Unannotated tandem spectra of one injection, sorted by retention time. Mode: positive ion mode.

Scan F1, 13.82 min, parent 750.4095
# M/Z;RelativeIntensity
709.379;1000
711.378;519
710.382;441
712.379;164
748.524;77
694.346;52
693.340;49
695.341;46
747.852;44
150.128;34
184.075;34
713.382;34
746.482;31
708.114;31

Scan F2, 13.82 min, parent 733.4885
# M/Z;RelativeIntensity
733.486;1000
589.555;244
150.127;162
673.463;148
561.340;135
184.074;129
590.562;117
669.426;114
449.222;111
562.352;111
621.361;105
731.574;98
731.510;88
450.218;85
730.572;81
279.085;74
585.445;74
309.314;73
591.568;73
519.363;68
383.297;67
462.239;64
730.506;63
362.925;60
132.990;57
172.115;56
674.452;55
111.120;53

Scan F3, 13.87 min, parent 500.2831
# M/Z;RelativeIntensity
500.283;1000
461.338;226
462.341;162
226.953;161
310.308;136
498.405;108
459.324;84
460.340;81
362.923;72
497.569;70
463.348;46
274.118;45
498.597;44
260.126;42
390.269;41
435.333;41
418.301;39
456.440;39
498.015;39
455.301;39
484.198;39
228.236;37
242.124;37
497.340;37
371.437;37
295.160;36
421.343;36
418.983;35

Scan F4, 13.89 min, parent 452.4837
# M/Z;RelativeIntensity
452.482;1000
256.262;84
228.228;80
450.402;59
372.185;49
191.178;43
450.735;41
175.105;39
229.239;39
237.115;36
427.293;36
192.987;36
409.344;36
407.369;34
260.117;34
109.100;32
190.114;32
226.951;32
230.101;32
158.977;31
385.170;31
283.281;31
200.195;30
242.288;30
436.176;30
284.314;29
413.283;29
102.103;28

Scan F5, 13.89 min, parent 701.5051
# M/Z;RelativeIntensity
701.504;1000
150.127;258
375.188;213
459.315;213
460.309;172
136.113;162
320.144;162
563.536;141
158.962;139
640.446;137
699.502;132
564.542;123
444.302;121
274.143;110
528.319;110
589.378;103
590.386;102
173.078;98
184.076;96
663.430;92
193.084;89
302.134;87
256.134;86
226.223;83
258.134;83
488.289;83
634.859;83
137.109;82

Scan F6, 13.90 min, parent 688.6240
# M/Z;RelativeIntensity
688.622;1000
150.127;467
686.459;408
619.524;302
151.128;258
685.542;252
620.536;202
685.456;190
577.355;168
420.888;165
328.085;163
686.536;161
465.252;148
686.613;145
178.131;125
136.111;120
286.199;113
320.224;113
686.693;113
263.132;111
647.356;109
122.092;107
217.103;107
414.247;107
674.890;107
685.637;107
284.294;106
307.245;104

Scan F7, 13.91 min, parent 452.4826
# M/Z;RelativeIntensity
452.481;1000
228.234;127
229.231;73
242.288;63
200.201;56
256.266;51
230.179;45
224.979;45
225.123;42
200.172;41
405.351;40
121.100;40
332.233;39
257.201;38
166.988;36
450.499;36
268.219;35
436.201;35
449.291;35
257.265;34
450.362;34
198.049;33
226.957;32
255.121;31
356.332;29
409.350;29
449.358;28
284.287;27

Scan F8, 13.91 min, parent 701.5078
# M/Z;RelativeIntensity
701.506;1000
342.095;389
459.319;206
256.130;183
563.538;183
589.377;172
274.137;122
150.129;117
310.124;115
136.114;114
698.447;113
184.068;107
699.448;107
528.320;104
174.090;93
341.106;90
403.258;85
632.560;84
233.126;81
517.318;80
658.462;79
284.270;77
401.215;77
681.514;77
137.135;76
158.967;76
311.126;75
404.282;75

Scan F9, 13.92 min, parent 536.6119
# M/Z;RelativeIntensity
536.613;1000
533.381;221
534.378;194
534.494;193
534.555;181
492.554;141
150.130;139
264.269;134
493.559;101
363.243;99
534.599;98
226.951;96
285.294;88
520.545;86
498.383;83
516.427;83
531.115;82
533.586;80
493.340;78
282.270;76
499.395;73
520.509;73
296.334;72
270.318;70
492.448;70
496.364;70
180.102;69
348.066;68

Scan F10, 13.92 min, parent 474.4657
# M/Z;RelativeIntensity
310.310;1000
474.464;306
311.312;130
472.480;86
472.392;75
174.111;40
308.967;36
433.391;36
430.009;35
172.124;35
471.499;35
251.048;34
433.441;34
200.951;33
114.089;31
167.997;31
471.335;31
431.319;31
443.300;31

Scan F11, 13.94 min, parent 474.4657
# M/Z;RelativeIntensity
310.310;1000
474.467;609
200.950;260
270.976;157
472.482;157
336.947;110
427.400;106
177.150;97
471.370;97
418.347;95
167.992;94
311.312;92
472.350;92
132.986;88
203.088;88
336.264;88
433.340;88
459.464;88
354.328;85
404.378;85
430.356;85
174.111;83
432.323;83
240.137;81
409.179;81
418.389;81
172.115;80
260.897;80

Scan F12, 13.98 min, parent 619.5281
# M/Z;RelativeIntensity
616.567;1000
619.529;969
150.128;768
617.568;521
617.511;515
540.008;413
477.990;380
173.078;350
393.967;314
151.138;283
289.948;268
558.011;235
455.996;230
413.972;212
173.116;196
282.284;184
287.946;184
136.116;176
578.258;171
118.970;166
585.300;166
291.928;163
368.355;158
227.923;151
475.989;151
581.462;151
231.095;148
333.945;145

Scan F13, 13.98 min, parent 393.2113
# M/Z;RelativeIntensity
393.208;1000
158.970;79
134.097;77
322.250;72
173.091;66
253.182;59
238.250;55
323.255;54
265.962;53
326.861;53
350.145;46
391.232;45
391.327;41
174.080;40
203.179;30
391.397;30

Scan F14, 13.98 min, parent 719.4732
# M/Z;RelativeIntensity
719.472;1000
150.126;281
136.109;207
151.131;197
167.990;173
717.560;164
607.346;133
717.712;128
221.081;124
717.486;124
610.360;119
294.907;116
670.977;116
533.292;111
716.795;107
716.752;105
125.139;104
249.919;104
335.219;104
450.289;104
663.412;104
470.268;100
661.482;100
265.070;98
223.159;95
664.446;95
717.802;95
107.964;93

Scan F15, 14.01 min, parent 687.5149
# M/Z;RelativeIntensity
619.527;1000
150.127;620
620.522;282
684.641;168
685.426;159
685.640;159
685.539;158
684.437;152
136.111;151
380.210;134
172.114;132
151.127;128
173.079;115
618.513;102
122.101;90
385.275;88
621.535;87
411.287;83
432.091;80
230.164;79
99.122;78
134.096;78
646.477;76
667.465;76
379.919;74
522.600;74
530.340;74
189.137;72

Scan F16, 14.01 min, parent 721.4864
# M/Z;RelativeIntensity
721.489;1000
719.469;890
718.815;529
150.127;501
719.823;384
267.086;344
221.080;310
217.100;250
156.139;225
285.100;223
247.055;200
151.131;183
719.552;183
719.685;161
223.095;157
608.346;157
116.051;153
718.401;146
607.341;144
653.904;144
209.079;142
172.114;140
497.309;140
588.535;140
681.472;140
496.288;138
661.468;138
662.468;138

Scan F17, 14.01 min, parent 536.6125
# M/Z;RelativeIntensity
536.609;1000
534.492;289
264.264;206
492.548;197
150.129;184
497.374;140
533.373;128
534.409;113
268.314;102
145.108;95
125.132;91
216.163;88
240.269;88
520.520;88
207.210;87
199.053;84
199.148;81
309.247;81
158.967;79
219.983;79
254.279;78
282.315;77
226.957;74
331.196;74
284.271;72
421.255;71
491.437;71
266.183;70

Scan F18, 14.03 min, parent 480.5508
# M/Z;RelativeIntensity
480.549;1000
478.358;83
242.281;55
478.423;53
478.448;46
271.321;43
478.528;40
477.321;39
478.238;39
478.432;39
169.989;37
243.280;36
313.331;35
156.147;34
173.078;34
256.271;34
414.299;34
185.947;33
240.263;32
254.184;32
312.320;32
243.252;30
242.245;30
256.304;30
310.301;30
452.405;29
172.121;29
436.367;29

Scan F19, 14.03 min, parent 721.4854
# M/Z;RelativeIntensity
721.481;1000
719.470;996
718.814;610
150.128;365
719.811;337
221.082;226
217.104;219
535.283;208
608.346;206
662.466;182
533.261;180
515.893;171
542.226;169
546.349;164
327.915;155
452.261;152
173.073;150
193.084;148
265.061;148
164.015;143
718.340;143
249.073;141
718.486;136
452.176;134
718.623;134
518.092;132
521.381;132
223.093;129

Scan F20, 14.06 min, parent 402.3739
# M/Z;RelativeIntensity
402.372;1000
150.091;250
149.926;159
362.913;153
123.077;127
132.081;123
151.096;117
197.975;113
158.966;111
148.928;109
326.983;103
107.087;101
210.876;101
246.913;97
122.028;95
132.988;91
265.965;91
133.087;89
217.112;87
273.256;83
295.126;83
347.250;83
269.126;81
400.223;78
107.962;70
353.030;68
283.217;66
228.907;56

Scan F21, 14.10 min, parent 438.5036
# M/Z;RelativeIntensity
438.503;1000
436.395;74
278.193;57
150.128;56
175.103;54
361.864;51
171.076;49
399.260;45
436.292;45
436.363;45
171.980;44
133.103;41
211.142;41
171.115;40
173.131;40
405.379;39
216.924;38
402.387;38
116.047;37
217.159;37
408.374;37
172.113;37
173.076;37
169.984;36
256.177;36
270.306;36
300.967;36
435.361;36

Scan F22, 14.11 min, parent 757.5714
# M/Z;RelativeIntensity
757.572;1000
619.523;694
620.526;344
688.624;297
150.128;273
515.384;240
689.627;211
645.438;206
755.205;176
755.572;167
690.617;152
186.126;150
754.545;142
353.172;130
661.438;128
619.389;126
254.073;121
753.566;116
236.169;114
713.369;114
754.583;111
755.721;111
279.096;109
628.443;107
713.537;107
537.311;105
151.132;102
173.076;102

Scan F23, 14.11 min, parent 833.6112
# M/Z;RelativeIntensity
833.605;1000
217.103;448
830.592;260
831.630;256
150.133;209
652.603;182
795.450;178
775.525;164
470.192;159
218.107;137
371.870;129
666.443;129
797.459;129
184.078;127
137.116;125
686.470;125
261.135;123
316.697;123
794.448;123
122.096;119
195.962;119
797.504;119
172.112;117
796.451;117
829.337;117
162.096;115
252.881;115
297.305;112

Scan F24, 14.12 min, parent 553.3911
# M/Z;RelativeIntensity
553.391;1000
550.625;576
551.633;335
551.533;307
313.181;246
150.128;193
550.543;183
310.305;150
532.208;124
352.904;122
346.250;120
512.387;119
244.054;116
216.921;107
136.102;106
263.207;106
349.191;104
465.503;104
375.317;101
464.506;99
513.412;99
369.204;97
510.164;96
263.065;94
226.265;92
240.270;92
551.439;92
506.581;91

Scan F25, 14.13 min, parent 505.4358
# M/Z;RelativeIntensity
505.435;1000
463.352;133
310.315;97
503.430;84
465.366;74
502.433;63
284.297;55
270.313;48
134.999;47
468.186;46
291.252;45
503.353;45
467.342;42
256.262;41
464.203;40
172.124;39
174.127;39
217.106;39
397.235;38
251.138;37
354.370;36
465.202;36
224.144;35
229.064;35
236.053;35
254.292;35
302.904;35
240.270;35

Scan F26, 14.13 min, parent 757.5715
# M/Z;RelativeIntensity
757.569;1000
619.522;549
150.134;445
688.621;335
515.384;331
689.624;276
184.071;263
645.441;233
754.543;181
686.506;166
710.612;164
165.159;158
755.576;153
489.331;147
164.008;145
688.489;145
495.859;136
562.389;134
135.104;132
158.965;132
156.137;130
517.318;130
221.237;127
310.309;127
718.250;127
584.954;125
143.107;123
172.112;123

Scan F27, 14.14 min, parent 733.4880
# M/Z;RelativeIntensity
733.486;1000
279.087;188
561.341;129
673.465;106
730.521;96
261.076;73
731.524;72
621.358;68
207.104;62
297.099;62
449.217;55
674.470;52
189.089;47
235.096;47
280.090;43
251.092;40
217.086;35
159.081;30
450.215;26
298.106;26
150.126;26
233.081;25
622.374;24
193.087;23
269.107;23
505.277;23
509.229;22
562.336;22

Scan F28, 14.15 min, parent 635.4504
# M/Z;RelativeIntensity
635.448;1000
633.435;693
150.127;271
633.614;140
523.327;136
410.186;95
632.602;87
430.910;85
226.948;84
632.477;79
521.302;75
447.223;72
465.251;69
524.344;69
632.543;65
134.104;64
347.206;64
470.385;64
592.316;64
403.243;63
335.105;61
516.165;61
409.186;60
595.488;57
593.481;55
514.340;54
618.618;53
314.259;53

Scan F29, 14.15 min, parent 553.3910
# M/Z;RelativeIntensity
551.628;1000
550.627;590
553.392;514
550.532;239
551.534;216
551.436;210
550.573;171
512.198;156
169.103;154
311.293;140
513.415;140
280.142;136
226.951;134
265.962;128
156.073;125
510.970;125
265.161;115
268.294;115
297.332;113
531.277;113
256.267;111
277.195;111
349.985;111
150.133;109
331.139;109
206.075;107
263.199;107
300.360;107

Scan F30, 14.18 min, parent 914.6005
# M/Z;RelativeIntensity
914.598;1000
150.129;533
217.106;362
372.184;345
911.631;329
855.586;284
856.557;268
400.168;265
854.575;265
226.950;243
911.727;243
308.164;240
856.600;235
628.508;204
418.186;193
194.117;188
316.900;177
361.189;168
345.195;166
217.130;163
358.170;160
173.081;157
572.382;157
243.946;155
298.194;155
360.180;155
686.376;155
199.084;152

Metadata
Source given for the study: mixed oral bacterial isolates
Mass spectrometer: maXis
Material: biofilm extract
Dataset: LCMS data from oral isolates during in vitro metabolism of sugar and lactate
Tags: oral bacteria
